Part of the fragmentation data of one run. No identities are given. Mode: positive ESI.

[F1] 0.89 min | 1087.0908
148.055; 71 | 149.066; 76 | 166.082; 389 | 167.090; 105 | 168.101; 58 | 250.115; 64 | 251.152; 49 | 284.097; 60
291.068; 68 | 306.071; 54 | 322.059; 92 | 356.201; 59 | 512.198; 52 | 577.268; 50 | 678.219; 49 | 922.012; 1000
923.007; 310 | 924.011; 48

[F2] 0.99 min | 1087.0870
120.082; 59 | 166.085; 238 | 167.090; 95 | 188.071; 49 | 241.161; 61 | 365.111; 43 | 367.175; 63 | 397.163; 56
456.239; 62 | 487.137; 53 | 591.060; 55 | 624.649; 63 | 809.171; 43 | 838.732; 55 | 922.006; 1000 | 922.188; 41
923.013; 189 | 924.003; 44

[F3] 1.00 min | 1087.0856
116.072; 81 | 120.076; 78 | 166.086; 185 | 298.108; 78 | 316.093; 85 | 325.148; 81 | 465.169; 84 | 546.210; 96
557.398; 80 | 584.659; 90 | 857.234; 69 | 922.013; 1000 | 922.143; 52 | 923.016; 232 | 924.008; 157

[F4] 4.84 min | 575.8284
116.073; 193 | 118.088; 151 | 120.080; 159 | 144.069; 102 | 175.076; 108 | 183.150; 166 | 197.164; 460 | 198.168; 161
199.107; 245 | 202.127; 101 | 209.099; 97 | 212.140; 147 | 225.158; 621 | 227.101; 653 | 228.105; 106 | 229.118; 197
229.158; 148 | 245.124; 137 | 255.157; 100 | 261.158; 133 | 326.168; 211 | 342.183; 242 | 344.181; 1000 | 345.184; 308
427.272; 139 | 442.251; 104 | 455.260; 565 | 456.268; 187 | 472.292; 143 | 473.294; 145 | 486.273; 175 | 506.251; 96
538.295; 126 | 566.333; 280 | 573.242; 106 | 574.299; 96

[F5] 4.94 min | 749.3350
79.920; 195 | 83.062; 203 | 129.063; 195 | 136.073; 198 | 165.078; 302 | 166.087; 198 | 176.104; 201 | 183.148; 339
217.132; 500 | 218.138; 438 | 226.154; 557 | 229.153; 322 | 230.119; 201 | 245.129; 288 | 254.148; 229 | 263.140; 1000
264.141; 203 | 289.076; 198 | 314.154; 192 | 341.181; 288 | 344.181; 232 | 353.186; 195 | 363.706; 209 | 368.708; 192
383.237; 212 | 409.250; 240 | 421.188; 308 | 487.209; 387 | 507.260; 243 | 510.268; 201 | 511.243; 192 | 520.784; 229
628.302; 192 | 638.710; 206 | 639.373; 201 | 674.377; 203

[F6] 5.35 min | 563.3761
110.073; 88 | 115.084; 107 | 129.072; 78 | 131.004; 105 | 139.053; 102 | 140.145; 96 | 142.093; 141 | 148.079; 94
155.029; 83 | 169.068; 118 | 171.150; 88 | 201.994; 97 | 202.112; 92 | 202.138; 114 | 211.032; 88 | 232.016; 88
264.130; 100 | 291.999; 102 | 312.104; 80 | 314.159; 85 | 317.969; 97 | 330.016; 80 | 344.191; 97 | 367.971; 83
396.141; 89 | 396.861; 81 | 402.202; 81 | 416.743; 85 | 450.077; 102 | 451.162; 97 | 454.093; 80 | 456.285; 96
471.191; 92 | 476.852; 81 | 513.779; 88 | 563.376; 1000

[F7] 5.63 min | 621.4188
115.035; 91 | 131.012; 112 | 170.018; 91 | 173.009; 106 | 208.094; 95 | 217.140; 122 | 230.151; 124 | 285.947; 116
301.181; 101 | 312.073; 159 | 313.940; 93 | 315.206; 101 | 350.382; 120 | 353.242; 97 | 359.083; 99 | 363.178; 122
395.382; 95 | 412.158; 101 | 413.260; 116 | 425.100; 122 | 437.160; 101 | 440.254; 99 | 442.919; 95 | 455.296; 93
455.973; 106 | 475.260; 116 | 476.236; 93 | 487.257; 108 | 502.995; 99 | 513.117; 128 | 529.465; 120 | 537.482; 122
545.745; 132 | 550.049; 108 | 580.288; 108 | 621.418; 1000

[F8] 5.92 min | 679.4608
94.078; 52 | 129.106; 53 | 149.015; 67 | 182.981; 66 | 224.085; 74 | 227.125; 52 | 234.123; 55 | 237.147; 66
238.972; 59 | 245.120; 107 | 291.151; 56 | 319.126; 52 | 326.175; 54 | 334.128; 53 | 357.143; 67 | 381.296; 61
391.070; 52 | 403.040; 55 | 431.275; 49 | 453.187; 55 | 453.988; 65 | 459.835; 58 | 471.969; 65 | 505.040; 72
519.012; 52 | 537.811; 68 | 545.243; 56 | 554.039; 61 | 567.005; 84 | 574.442; 60 | 595.185; 49 | 603.771; 58
604.998; 74 | 641.179; 49 | 677.473; 72 | 679.461; 1000

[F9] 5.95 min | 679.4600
126.057; 90 | 135.004; 71 | 136.076; 78 | 139.016; 68 | 161.135; 73 | 167.001; 110 | 175.034; 76 | 175.131; 79
227.101; 105 | 239.876; 84 | 244.178; 76 | 265.962; 76 | 336.115; 93 | 346.072; 85 | 350.230; 81 | 363.732; 74
380.884; 78 | 394.936; 96 | 394.971; 82 | 409.012; 71 | 409.740; 78 | 423.189; 76 | 453.229; 81 | 463.114; 71
480.110; 70 | 487.126; 71 | 491.251; 70 | 494.928; 88 | 502.154; 68 | 513.307; 85 | 529.000; 85 | 543.157; 70
568.985; 88 | 615.378; 90 | 663.272; 79 | 679.459; 1000

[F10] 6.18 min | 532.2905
85.025; 62 | 96.864; 87 | 107.084; 70 | 117.874; 67 | 118.089; 76 | 119.087; 191 | 120.086; 63 | 135.085; 71
149.126; 66 | 158.024; 65 | 176.058; 50 | 181.106; 57 | 189.029; 50 | 236.088; 57 | 238.023; 64 | 263.133; 56
269.834; 71 | 286.015; 67 | 290.961; 66 | 303.125; 69 | 319.005; 66 | 339.667; 60 | 352.137; 53 | 377.273; 53
387.039; 101 | 388.064; 65 | 429.687; 57 | 430.210; 54 | 436.202; 57 | 437.192; 1000 | 437.276; 83 | 438.197; 836
438.253; 61 | 438.279; 51 | 439.203; 217 | 461.182; 50

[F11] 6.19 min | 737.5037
62.031; 100 | 115.040; 85 | 117.089; 86 | 169.022; 72 | 175.137; 108 | 198.968; 97 | 225.134; 74 | 245.154; 103
276.124; 83 | 292.346; 81 | 334.190; 94 | 348.235; 69 | 362.955; 81 | 369.250; 95 | 396.929; 75 | 410.397; 75
418.999; 72 | 423.974; 80 | 437.194; 318 | 438.197; 146 | 439.113; 89 | 439.204; 92 | 444.884; 75 | 453.165; 97
453.200; 72 | 455.200; 81 | 476.870; 81 | 543.083; 80 | 571.382; 124 | 585.943; 92 | 587.166; 70 | 591.026; 92
622.986; 83 | 644.000; 106 | 645.030; 106 | 737.501; 1000

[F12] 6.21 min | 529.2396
115.088; 46 | 116.071; 42 | 119.087; 48 | 129.056; 55 | 172.999; 46 | 208.051; 49 | 222.270; 43 | 228.054; 40
304.124; 42 | 386.397; 42 | 415.053; 51 | 437.036; 43 | 437.135; 63 | 437.193; 1000 | 437.264; 99 | 438.194; 324
439.195; 112 | 440.651; 42

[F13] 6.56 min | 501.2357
86.095; 86 | 128.846; 104 | 132.107; 90 | 133.107; 92 | 136.076; 100 | 164.981; 115 | 169.047; 109 | 211.145; 117
216.055; 98 | 223.049; 102 | 233.150; 98 | 235.762; 92 | 239.103; 90 | 242.113; 125 | 266.095; 102 | 282.071; 158
316.991; 88 | 317.141; 160 | 317.172; 94 | 319.108; 98 | 319.189; 102 | 323.005; 100 | 325.973; 104 | 335.150; 1000
336.159; 131 | 349.085; 96 | 353.130; 109 | 353.165; 410 | 354.170; 102 | 361.177; 92 | 371.162; 96 | 382.216; 100
389.145; 100 | 409.186; 688 | 410.190; 180 | 424.961; 88

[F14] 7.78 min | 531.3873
83.956; 118 | 117.089; 125 | 123.117; 112 | 176.069; 148 | 185.046; 101 | 185.173; 133 | 205.088; 105 | 211.128; 103
216.224; 133 | 220.071; 103 | 220.133; 125 | 223.104; 84 | 254.910; 116 | 308.166; 92 | 315.969; 97 | 320.227; 88
321.135; 86 | 335.084; 105 | 336.144; 114 | 343.152; 127 | 344.151; 105 | 353.918; 118 | 355.180; 88 | 376.154; 82
377.176; 97 | 385.206; 92 | 410.175; 88 | 413.216; 97 | 435.027; 92 | 460.333; 112 | 471.036; 97 | 471.381; 103
476.223; 82 | 528.962; 101 | 529.351; 86 | 531.384; 1000

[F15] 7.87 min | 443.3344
95.089; 91 | 102.091; 94 | 108.080; 94 | 109.062; 46 | 140.067; 68 | 152.947; 82 | 155.104; 68 | 158.997; 128
164.147; 83 | 164.935; 103 | 191.040; 115 | 226.936; 75 | 261.995; 62 | 268.936; 60 | 283.259; 89 | 284.264; 50
294.103; 110 | 295.188; 112 | 296.853; 91 | 300.285; 57 | 337.151; 83 | 340.317; 302 | 341.325; 85 | 345.037; 64
345.184; 60 | 360.142; 76 | 373.425; 110 | 379.934; 112 | 386.190; 89 | 396.790; 78 | 397.262; 73 | 399.221; 68
440.415; 46 | 441.306; 137 | 441.431; 53 | 443.332; 1000

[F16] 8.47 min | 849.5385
175.029; 91 | 184.131; 115 | 274.969; 122 | 276.064; 122 | 278.102; 100 | 323.012; 93 | 353.260; 189 | 354.262; 95
364.175; 119 | 366.965; 160 | 405.014; 129 | 406.355; 112 | 413.261; 86 | 449.154; 157 | 468.206; 91 | 475.954; 112
514.141; 88 | 516.966; 107 | 518.966; 93 | 519.002; 100 | 519.038; 110 | 519.258; 1000 | 520.269; 234 | 520.398; 84
521.280; 110 | 537.105; 136 | 550.166; 122 | 577.529; 115 | 577.591; 117 | 600.001; 81 | 618.741; 86 | 730.315; 81
768.581; 81 | 807.986; 136 | 846.575; 98 | 847.553; 103

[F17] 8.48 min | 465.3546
44.968; 77 | 81.071; 81 | 102.092; 217 | 136.085; 67 | 164.937; 89 | 172.038; 52 | 176.069; 64 | 184.171; 68
189.051; 101 | 198.963; 91 | 229.140; 61 | 245.148; 79 | 260.932; 65 | 263.875; 85 | 279.125; 75 | 285.222; 60
297.872; 48 | 303.186; 55 | 309.120; 89 | 311.295; 365 | 312.301; 128 | 323.155; 67 | 328.318; 109 | 331.213; 75
346.364; 81 | 353.250; 102 | 368.354; 567 | 369.358; 85 | 378.031; 48 | 393.969; 82 | 412.268; 89 | 413.080; 60
419.252; 64 | 450.234; 55 | 463.294; 79 | 465.355; 1000

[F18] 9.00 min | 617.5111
108.090; 149 | 129.097; 103 | 133.098; 99 | 135.117; 99 | 177.067; 154 | 205.168; 103 | 213.088; 137 | 216.070; 114
232.068; 103 | 242.859; 130 | 250.177; 101 | 252.893; 126 | 306.260; 122 | 316.287; 105 | 319.001; 107 | 321.281; 114
331.126; 162 | 333.151; 143 | 335.248; 116 | 341.196; 105 | 356.740; 101 | 365.858; 101 | 408.827; 128 | 423.307; 97
433.701; 97 | 458.927; 135 | 461.297; 107 | 480.323; 95 | 491.268; 133 | 506.283; 114 | 532.320; 147 | 552.734; 112
579.532; 99 | 609.690; 109 | 615.572; 270 | 617.511; 1000

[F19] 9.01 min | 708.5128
138.129; 146 | 140.077; 130 | 184.077; 197 | 197.122; 180 | 206.160; 175 | 221.169; 158 | 230.840; 130 | 280.161; 158
321.174; 149 | 334.157; 152 | 373.172; 175 | 395.212; 220 | 410.127; 158 | 495.262; 332 | 496.370; 194 | 523.059; 158
525.056; 135 | 532.315; 149 | 542.226; 172 | 549.472; 141 | 551.330; 1000 | 552.330; 220 | 552.393; 203 | 553.384; 141
553.444; 158 | 563.474; 172 | 564.546; 172 | 569.459; 152 | 577.328; 141 | 607.393; 685 | 608.390; 640 | 608.458; 149
663.459; 338 | 664.471; 214 | 665.449; 200 | 668.355; 141

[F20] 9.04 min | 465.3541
102.093; 111 | 129.070; 151 | 149.131; 151 | 157.103; 169 | 177.168; 123 | 185.891; 95 | 186.890; 153 | 191.115; 69
217.082; 113 | 232.055; 113 | 237.186; 132 | 264.204; 74 | 271.142; 111 | 290.145; 113 | 290.904; 109 | 295.848; 95
311.283; 160 | 328.181; 125 | 328.332; 127 | 345.273; 79 | 353.227; 116 | 354.229; 116 | 368.350; 130 | 370.231; 134
387.238; 86 | 390.264; 104 | 402.190; 56 | 412.215; 104 | 421.228; 76 | 424.445; 93 | 450.419; 74 | 462.357; 88
463.204; 162 | 465.356; 1000

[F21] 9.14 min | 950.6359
136.856; 109 | 182.000; 115 | 204.079; 113 | 211.179; 82 | 216.994; 95 | 219.104; 113 | 241.924; 96 | 284.259; 78
285.127; 104 | 285.698; 85 | 286.180; 837 | 286.282; 111 | 287.186; 124 | 287.239; 96 | 288.126; 80 | 288.194; 1000
288.305; 85 | 288.781; 85 | 289.128; 102 | 289.199; 317 | 289.285; 95 | 290.280; 106 | 315.294; 91 | 330.825; 96
397.915; 78 | 497.371; 85 | 550.179; 78 | 617.534; 108 | 671.724; 83 | 673.993; 121 | 685.419; 91 | 695.922; 106
736.496; 102 | 745.466; 93 | 762.508; 111 | 770.819; 89

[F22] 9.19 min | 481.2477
81.065; 63 | 120.090; 106 | 129.070; 130 | 140.956; 89 | 145.013; 104 | 157.098; 89 | 167.145; 76 | 169.042; 137
171.056; 98 | 179.145; 98 | 184.889; 91 | 193.074; 117 | 201.162; 56 | 211.986; 135 | 252.015; 82 | 253.079; 89
276.080; 67 | 289.782; 87 | 298.311; 80 | 299.277; 111 | 313.268; 95 | 323.348; 128 | 330.153; 121 | 339.194; 102
341.218; 124 | 374.390; 128 | 425.192; 167 | 426.191; 193 | 440.313; 72 | 443.190; 93 | 449.281; 87 | 461.946; 80
475.295; 82 | 475.326; 56 | 477.330; 74 | 481.244; 1000

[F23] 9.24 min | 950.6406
125.143; 64 | 181.159; 81 | 186.132; 81 | 197.072; 58 | 217.926; 58 | 226.954; 59 | 271.767; 80 | 280.987; 57
282.826; 61 | 284.296; 54 | 286.180; 550 | 286.805; 67 | 287.184; 245 | 287.978; 55 | 288.127; 68 | 288.195; 1000
288.238; 138 | 289.136; 75 | 289.199; 161 | 289.245; 89 | 290.100; 61 | 291.209; 64 | 294.140; 64 | 308.802; 55
366.973; 91 | 390.181; 62 | 427.744; 64 | 456.154; 62 | 489.322; 61 | 523.304; 71 | 577.323; 79 | 664.493; 70
685.500; 55 | 762.515; 67 | 786.363; 71 | 947.698; 75

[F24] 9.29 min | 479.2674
131.165; 89 | 140.956; 52 | 172.119; 107 | 182.894; 130 | 184.884; 196 | 200.854; 137 | 215.083; 116 | 259.005; 89
263.200; 68 | 292.067; 102 | 296.901; 80 | 299.118; 107 | 359.972; 96 | 379.260; 66 | 395.219; 125 | 396.275; 153
435.300; 75 | 436.275; 93 | 437.955; 96 | 454.143; 57 | 460.405; 66 | 476.466; 71 | 477.225; 84 | 479.267; 1000

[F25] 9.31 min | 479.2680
121.083; 91 | 149.024; 117 | 154.087; 86 | 158.959; 115 | 169.096; 119 | 182.910; 80 | 223.056; 108 | 243.169; 49
306.719; 88 | 334.884; 71 | 365.181; 97 | 366.862; 84 | 394.812; 60 | 397.265; 62 | 406.908; 66 | 418.445; 124
419.405; 84 | 421.353; 47 | 435.308; 71 | 436.209; 80 | 459.352; 104 | 475.347; 75 | 477.260; 88 | 477.309; 111
479.269; 1000

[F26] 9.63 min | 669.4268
87.043; 236 | 132.105; 100 | 171.163; 106 | 175.136; 98 | 200.119; 134 | 203.133; 113 | 204.127; 181 | 214.122; 109
215.165; 121 | 228.129; 115 | 229.085; 108 | 229.139; 123 | 235.159; 128 | 236.125; 109 | 258.158; 117 | 307.144; 109
311.252; 111 | 311.294; 119 | 315.273; 106 | 319.213; 170 | 331.741; 138 | 337.231; 102 | 364.957; 119 | 385.819; 119
446.706; 104 | 473.260; 109 | 481.343; 109 | 487.271; 104 | 537.308; 241 | 625.071; 108 | 654.886; 115 | 660.637; 126
666.475; 193 | 666.963; 141 | 667.402; 104 | 669.426; 1000

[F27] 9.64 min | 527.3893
93.072; 70 | 123.039; 63 | 132.105; 95 | 133.066; 62 | 165.090; 62 | 185.887; 54 | 193.090; 64 | 197.088; 67
211.055; 68 | 224.132; 63 | 227.196; 55 | 243.116; 86 | 269.233; 68 | 283.264; 55 | 307.210; 58 | 307.956; 67
311.258; 66 | 327.111; 63 | 330.236; 64 | 363.155; 67 | 367.182; 62 | 369.142; 75 | 374.339; 103 | 377.326; 62
382.332; 76 | 384.406; 78 | 384.890; 54 | 403.200; 82 | 461.301; 67 | 508.395; 71 | 515.326; 72 | 523.799; 68
525.296; 67 | 525.431; 72 | 525.479; 87 | 527.388; 1000

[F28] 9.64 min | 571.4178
86.097; 103 | 99.043; 127 | 107.047; 97 | 109.109; 140 | 111.112; 138 | 112.078; 127 | 113.095; 125 | 148.971; 92
163.076; 125 | 175.033; 131 | 177.090; 183 | 199.128; 135 | 203.069; 108 | 210.071; 99 | 288.200; 110 | 291.079; 151
301.136; 90 | 337.241; 131 | 347.196; 125 | 347.248; 90 | 375.192; 120 | 385.264; 148 | 413.248; 88 | 457.066; 123
459.271; 114 | 515.321; 105 | 547.013; 133 | 551.294; 110 | 551.397; 105 | 555.002; 95 | 557.571; 99 | 569.183; 86
569.392; 99 | 569.442; 135 | 571.418; 1000

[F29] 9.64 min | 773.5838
47.060; 118 | 108.084; 160 | 110.075; 151 | 113.067; 169 | 117.093; 127 | 135.117; 134 | 141.166; 155 | 163.114; 118
177.115; 157 | 186.783; 141 | 217.014; 116 | 219.110; 116 | 219.174; 160 | 258.059; 127 | 258.164; 123 | 260.162; 118
261.163; 167 | 267.165; 123 | 291.208; 123 | 305.279; 120 | 305.696; 155 | 368.944; 118 | 384.145; 151 | 453.288; 125
457.755; 137 | 531.397; 153 | 535.166; 144 | 551.324; 134 | 607.389; 192 | 663.506; 123 | 691.163; 134 | 697.391; 123
732.529; 141 | 739.946; 127 | 763.694; 160 | 773.585; 1000

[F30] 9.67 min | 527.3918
97.102; 95 | 140.070; 97 | 161.021; 105 | 162.049; 97 | 169.138; 118 | 174.865; 115 | 195.101; 103 | 229.168; 113
239.039; 88 | 258.154; 124 | 263.052; 94 | 284.292; 92 | 286.031; 143 | 311.322; 135 | 312.304; 115 | 347.181; 101
363.178; 90 | 365.101; 88 | 377.454; 97 | 415.202; 95 | 419.018; 101 | 437.210; 94 | 439.228; 92 | 466.855; 86
471.335; 122 | 483.369; 103 | 483.429; 122 | 490.404; 92 | 498.205; 111 | 503.530; 95 | 507.311; 103 | 507.401; 88
515.579; 84 | 525.233; 82 | 525.406; 155 | 527.389; 1000

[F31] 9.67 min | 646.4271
163.073; 125 | 175.084; 121 | 176.132; 109 | 187.071; 103 | 232.128; 158 | 234.149; 290 | 241.102; 107 | 247.046; 105
260.126; 134 | 279.124; 105 | 280.152; 212 | 301.115; 111 | 308.194; 103 | 369.192; 109 | 401.273; 103 | 403.155; 117
403.247; 126 | 418.864; 99 | 459.270; 163 | 461.284; 117 | 465.212; 132 | 474.278; 101 | 475.290; 115 | 529.451; 103
533.279; 109 | 533.319; 107 | 534.308; 163 | 585.396; 107 | 586.398; 183 | 587.420; 165 | 601.491; 121 | 611.320; 113
643.399; 123 | 643.519; 115 | 644.420; 191 | 646.426; 1000

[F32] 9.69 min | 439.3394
58.967; 34 | 84.082; 59 | 95.091; 40 | 98.057; 29 | 123.119; 38 | 137.098; 24 | 147.077; 28 | 215.261; 55
231.950; 41 | 266.017; 31 | 270.321; 44 | 273.267; 26 | 277.215; 28 | 304.978; 34 | 316.153; 34 | 318.221; 35
326.196; 32 | 365.242; 29 | 380.361; 31 | 382.333; 36 | 399.246; 20 | 400.315; 40 | 418.080; 31 | 424.334; 26
434.430; 27 | 437.111; 39 | 437.204; 101 | 437.236; 26 | 437.277; 34 | 439.339; 1000

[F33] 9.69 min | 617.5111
98.110; 118 | 118.087; 124 | 140.070; 97 | 172.127; 97 | 175.134; 110 | 176.061; 129 | 177.110; 97 | 199.137; 131
205.123; 110 | 224.002; 116 | 253.291; 148 | 267.030; 103 | 291.222; 105 | 296.854; 156 | 311.147; 93 | 329.241; 97
333.162; 116 | 351.138; 101 | 362.963; 105 | 365.113; 158 | 375.326; 120 | 384.805; 143 | 393.199; 95 | 395.872; 105
402.298; 135 | 446.908; 101 | 458.297; 196 | 577.428; 120 | 600.546; 105 | 602.321; 101 | 602.511; 118 | 608.224; 93
615.441; 414 | 615.580; 179 | 615.946; 97 | 617.514; 1000

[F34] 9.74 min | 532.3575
111.079; 145 | 111.123; 164 | 134.091; 147 | 144.075; 460 | 188.098; 166 | 195.137; 152 | 202.153; 107 | 220.174; 129
229.215; 117 | 254.882; 150 | 293.244; 115 | 366.060; 124 | 366.973; 119 | 393.101; 124 | 395.315; 124 | 395.726; 138
401.194; 115 | 403.247; 119 | 423.291; 115 | 433.346; 115 | 436.185; 117 | 441.332; 119 | 445.367; 119 | 447.370; 143
471.796; 110 | 478.934; 119 | 481.361; 112 | 482.264; 119 | 501.357; 173 | 517.328; 140 | 529.387; 112 | 530.402; 140
530.495; 159 | 532.358; 1000

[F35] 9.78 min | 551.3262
57.048; 38 | 97.984; 46 | 103.875; 53 | 117.089; 42 | 121.109; 53 | 133.089; 39 | 149.019; 50 | 157.080; 41
163.112; 72 | 165.116; 49 | 177.120; 60 | 190.118; 43 | 209.122; 37 | 210.057; 42 | 211.087; 48 | 218.117; 46
223.882; 50 | 225.113; 41 | 236.121; 48 | 253.126; 45 | 263.178; 51 | 309.172; 39 | 330.854; 37 | 338.330; 46
371.176; 48 | 413.264; 50 | 414.344; 37 | 447.311; 56 | 465.358; 50 | 495.294; 42 | 507.280; 43 | 536.202; 46
548.353; 77 | 549.616; 44 | 551.326; 1000

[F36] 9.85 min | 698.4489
73.978; 78 | 87.044; 146 | 89.060; 69 | 114.131; 64 | 139.065; 75 | 159.127; 68 | 173.116; 61 | 180.184; 67
200.118; 225 | 203.131; 127 | 204.127; 59 | 206.986; 61 | 229.144; 172 | 233.177; 63 | 235.151; 57 | 253.288; 59
293.234; 76 | 305.169; 61 | 310.176; 65 | 311.299; 77 | 317.203; 59 | 319.214; 67 | 320.216; 73 | 349.255; 70
359.216; 58 | 362.924; 64 | 402.244; 61 | 499.013; 60 | 511.264; 58 | 512.861; 70 | 552.503; 67 | 554.523; 60
561.361; 67 | 694.950; 68 | 695.979; 73 | 698.451; 1000

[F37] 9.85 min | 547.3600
119.887; 106 | 147.161; 124 | 151.140; 139 | 157.083; 1000 | 158.083; 178 | 159.107; 117 | 184.890; 131 | 189.013; 131
198.131; 113 | 201.170; 141 | 205.191; 113 | 253.032; 141 | 263.174; 155 | 295.676; 131 | 303.158; 131 | 322.126; 103
322.686; 185 | 333.136; 153 | 350.159; 146 | 362.163; 127 | 389.282; 108 | 393.404; 113 | 405.330; 139 | 413.264; 784
414.268; 143 | 415.267; 127 | 418.226; 117 | 436.230; 115 | 439.420; 113 | 443.250; 106 | 449.272; 115 | 457.280; 143
458.483; 146 | 510.522; 129 | 545.373; 195 | 545.480; 108

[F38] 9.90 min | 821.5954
89.058; 112 | 97.077; 77 | 133.082; 89 | 134.107; 99 | 156.083; 116 | 159.964; 103 | 178.114; 112 | 186.903; 87
200.114; 95 | 233.183; 79 | 241.158; 95 | 288.191; 122 | 295.858; 110 | 305.100; 108 | 308.163; 89 | 316.234; 124
317.044; 99 | 360.184; 81 | 400.203; 85 | 425.199; 116 | 431.374; 95 | 447.349; 87 | 454.525; 112 | 512.443; 103
552.173; 97 | 554.422; 81 | 563.493; 114 | 570.015; 139 | 575.529; 81 | 578.528; 143 | 618.509; 97 | 650.499; 79
762.508; 213 | 766.522; 93 | 818.146; 81 | 821.593; 1000

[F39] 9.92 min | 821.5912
117.091; 269 | 157.125; 114 | 163.035; 114 | 175.131; 139 | 177.117; 183 | 215.147; 118 | 216.090; 111 | 229.859; 160
231.072; 116 | 240.248; 109 | 254.298; 151 | 256.098; 118 | 302.196; 111 | 304.717; 109 | 320.095; 116 | 322.908; 111
327.190; 146 | 343.126; 121 | 385.260; 169 | 389.239; 116 | 395.354; 130 | 439.441; 160 | 491.148; 111 | 545.354; 109
568.382; 176 | 577.515; 160 | 578.517; 193 | 593.526; 130 | 736.482; 241 | 751.934; 125 | 762.505; 211 | 765.013; 116
818.469; 111 | 818.583; 137 | 819.573; 109 | 821.591; 1000

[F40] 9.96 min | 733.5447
84.091; 76 | 108.084; 70 | 184.071; 104 | 185.991; 60 | 211.099; 53 | 222.117; 70 | 228.264; 62 | 231.163; 103
233.171; 58 | 238.121; 58 | 242.285; 71 | 298.287; 61 | 304.187; 71 | 322.198; 89 | 333.217; 61 | 337.272; 53
341.759; 66 | 349.200; 65 | 366.977; 69 | 379.218; 59 | 393.192; 60 | 393.322; 55 | 395.102; 54 | 399.194; 52
426.147; 57 | 449.821; 58 | 475.292; 59 | 561.391; 56 | 562.343; 62 | 581.381; 61 | 589.508; 78 | 605.370; 70
617.505; 120 | 731.273; 67 | 731.411; 59 | 733.546; 1000

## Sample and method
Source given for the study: Homo sapiens
Mass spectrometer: maXis
Study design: Clinical bacterial isolates from cystic fibrosis patients were grown on Todd Hewitt agar and profiled by LC-MS. Runs include isolates of several species plus blanks and mixed controls.
Preparation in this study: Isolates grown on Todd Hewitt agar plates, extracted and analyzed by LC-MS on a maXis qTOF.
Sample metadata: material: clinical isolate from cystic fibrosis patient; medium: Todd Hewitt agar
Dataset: CF Strains Todd Hewitt Agar
